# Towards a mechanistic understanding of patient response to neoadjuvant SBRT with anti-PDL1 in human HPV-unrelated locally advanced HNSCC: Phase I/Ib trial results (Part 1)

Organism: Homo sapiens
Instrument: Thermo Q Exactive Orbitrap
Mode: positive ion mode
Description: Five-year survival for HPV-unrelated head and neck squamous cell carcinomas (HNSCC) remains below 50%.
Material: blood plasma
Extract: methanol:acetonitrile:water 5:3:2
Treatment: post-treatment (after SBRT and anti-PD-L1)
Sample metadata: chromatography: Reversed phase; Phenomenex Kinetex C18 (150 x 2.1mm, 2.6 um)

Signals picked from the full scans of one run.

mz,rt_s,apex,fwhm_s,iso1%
103.051,41,1.1e5,68,-
582.207,41,9.8e4,3,-
127.075,41,9.7e4,4,-
145.035,41,9.1e4,2,-
158.012,41,8.6e4,2,-
332.095,41,7.8e4,3,-
213.983,41,7.3e4,6,-
120.966,41,3.4e5,5,-
183.975,41,2.9e5,3,-
124.938,41,2.9e5,2,-
219.047,41,2.3e5,4,-
180.904,41,2.3e5,2,-
200.907,41,2.2e5,1,-
180.086,41,2.2e5,5,-
158.922,41,2.2e5,3,-
171.149,41,2.2e5,11,-
382.865,41,2.2e5,2,-
154.050,41,2.0e5,4,-
134.039,41,1.5e5,3,-
160.097,41,1.2e5,6,-
244.896,41,9.1e4,2,-
100.051,41,7.1e4,10,-
186.062,41,5.8e4,6,-
240.925,41,3.0e5,3,-
157.061,41,1.2e5,6,-
126.895,41,8.8e4,4,-
188.951,41,7.0e4,2,-
124.898,41,6.7e4,2,-
278.881,41,6.2e4,1,-
173.916,41,5.6e4,2,-
181.999,42,1.2e5,3,-
186.954,42,6.9e4,2,-
158.981,42,5.1e4,5,-
146.081,42,3.2e5,9,-
156.984,42,1.7e5,5,-
75.045,42,1.6e5,6,-
183.996,42,1.3e5,3,-
198.010,42,1.3e5,4,-
718.021,42,9.1e4,3,-
720.019,42,8.3e4,3,-
261.037,42,7.8e4,3,-
716.024,42,7.4e4,4,-
346.999,42,5.0e4,2,-
112.087,42,4.2e4,5,-
413.191,42,1.6e5,3,-
343.005,42,1.4e5,4,-
345.002,42,1.1e5,3,-
199.180,42,8.1e4,6,-
182.104,42,7.3e4,5,-
446.120,42,7.3e4,26,-
341.008,42,6.9e4,4,-
211.169,42,4.3e4,6,-
684.202,42,3.4e4,3,-
218.984,43,2.6e5,5,-
181.071,43,1.8e5,9,-
443.166,43,1.4e5,3,-
310.113,43,1.1e5,4,-
229.907,43,9.8e4,6,-
593.157,43,7.8e4,11,-
291.906,43,7.3e4,4,-
223.988,43,6.3e4,6,-
214.122,43,6.2e4,18,-
338.901,43,5.5e4,2,-
246.090,43,5.5e4,2,-
406.138,43,4.9e4,5,-
168.961,43,4.9e4,5,-
203.006,43,4.7e4,3,-
192.050,43,4.4e4,4,-
147.065,43,3.8e4,5,-
667.176,43,3.8e4,4,-
357.066,43,3.8e4,4,-
87.056,43,3.7e4,5,-
270.933,43,7.1e4,4,-
267.012,43,6.7e4,4,-
434.169,43,5.8e4,5,-
356.069,43,5.0e4,5,-
520.139,43,4.4e4,5,-
196.961,43,4.3e4,2,-
299.258,43,3.9e4,4,-
216.123,43,3.9e4,5,-
173.021,43,3.7e4,4,-
131.010,43,3.0e5,4,-
372.101,43,2.4e5,69,-
201.984,43,2.4e5,5,-
116.011,43,1.5e5,5,-
125.082,43,1.4e5,11,-
84.058,43,1.3e5,6,-
81.018,43,1.3e5,9,-
234.956,43,1.1e5,5,-
100.989,43,7.3e4,4,-
181.053,43,6.7e4,4,-
446.053,43,6.0e4,5,-
275.934,43,4.7e4,4,-
218.943,43,4.5e4,2,-
287.149,43,4.2e4,6,-
332.933,43,3.7e4,3,-
200.201,43,3.5e4,4,-
445.119,44,2.2e5,28,-
709.072,44,1.1e5,6,-
612.161,44,4.5e4,4,-
116.995,44,4.1e4,2,-
69.034,44,4.0e4,4,-
169.061,44,3.5e4,3,-
199.169,44,7.1e4,65,-
247.097,44,4.2e4,6,-
538.146,44,4.2e4,5,-
133.050,44,3.4e4,4,-
224.063,44,2.6e5,67,-
144.982,44,2.1e5,3,-
129.046,44,1.7e5,8,-
373.097,44,1.6e5,67,-
299.079,44,1.0e5,65,-
293.098,44,8.8e4,2,-
146.980,44,7.8e4,3,-
87.081,44,6.4e4,6,-
153.022,44,6.0e4,4,-
285.047,44,5.6e4,4,-
118.050,44,5.0e4,6,-
283.049,44,4.9e4,3,-
195.968,44,4.5e4,5,-
87.092,44,4.0e4,3,-
324.216,44,3.4e4,1,-
269.247,44,3.1e4,3,-
211.133,44,3.1e4,2,-
166.053,45,2.7e5,7,-
711.069,45,1.7e5,6,-
338.050,45,1.6e5,6,-
340.047,45,1.4e5,6,-
177.043,45,9.9e4,6,-
227.200,45,9.8e4,63,-
717.060,45,9.4e4,6,-
719.057,45,5.2e4,4,-
713.066,45,2.1e5,6,-
715.063,45,1.7e5,6,-
342.044,45,6.8e4,5,-
336.053,46,1.0e5,5,-
448.050,46,4.6e4,3,-
179.040,46,1.0e5,6,-
444.056,46,5.3e4,4,-
186.131,46,3.2e4,2,-
539.876,46,4.6e4,3,-
441.899,46,4.0e4,2,-
214.003,47,1.2e5,4,-
169.977,47,7.0e4,4,-
203.975,47,5.6e4,4,-
172.977,47,3.5e5,3,-
111.081,47,2.2e5,3,-
115.076,47,1.7e5,4,-
125.096,47,1.6e5,4,-
144.138,47,1.5e5,3,-
97.065,47,1.4e5,3,-
123.081,47,1.3e5,4,-
135.080,47,1.3e5,5,-
82.066,47,1.1e5,3,-
186.993,47,6.6e4,3,-
189.959,47,5.6e4,3,-
190.987,47,4.8e4,2,-
128.107,47,3.5e5,3,-
101.060,47,3.5e5,4,-
156.102,47,3.3e5,3,-
108.045,47,3.2e5,3,-
87.045,47,3.0e5,4,-
141.091,47,3.0e5,3,-
150.091,47,2.7e5,3,-
139.075,47,2.6e5,3,-
137.071,47,2.5e5,3,-
130.123,47,2.4e5,3,-
155.070,47,2.2e5,3,-
125.060,47,2.0e5,3,-
170.117,47,1.9e5,3,-
195.088,47,1.9e5,12,-
153.091,47,1.8e5,4,-
151.075,47,1.6e5,4,-
169.086,47,1.6e5,4,-
144.048,47,1.5e5,3,-
154.123,47,1.4e5,4,-
157.086,47,1.4e5,4,-
137.060,47,1.2e5,3,-
85.065,47,1.1e5,3,-
139.112,47,9.5e4,9,-
83.050,47,9.0e4,8,-
153.054,47,7.7e4,7,-
165.091,47,7.3e4,7,-
109.065,47,7.2e4,4,-
172.169,47,7.0e4,2,-
114.972,47,6.6e4,2,-
197.153,47,5.2e4,7,-
103.039,48,3.1e5,3,-
139.086,48,2.0e5,3,-
164.070,48,1.8e5,3,-
141.055,48,1.7e5,3,-
150.055,48,1.4e5,3,-
157.049,48,1.1e5,3,-
172.097,48,1.1e5,4,-
183.101,48,1.0e5,4,-
169.122,48,9.6e4,10,-
171.065,48,8.3e4,3,-
176.071,48,8.3e4,4,-
162.055,48,6.6e4,2,-
177.102,48,5.4e4,2,-
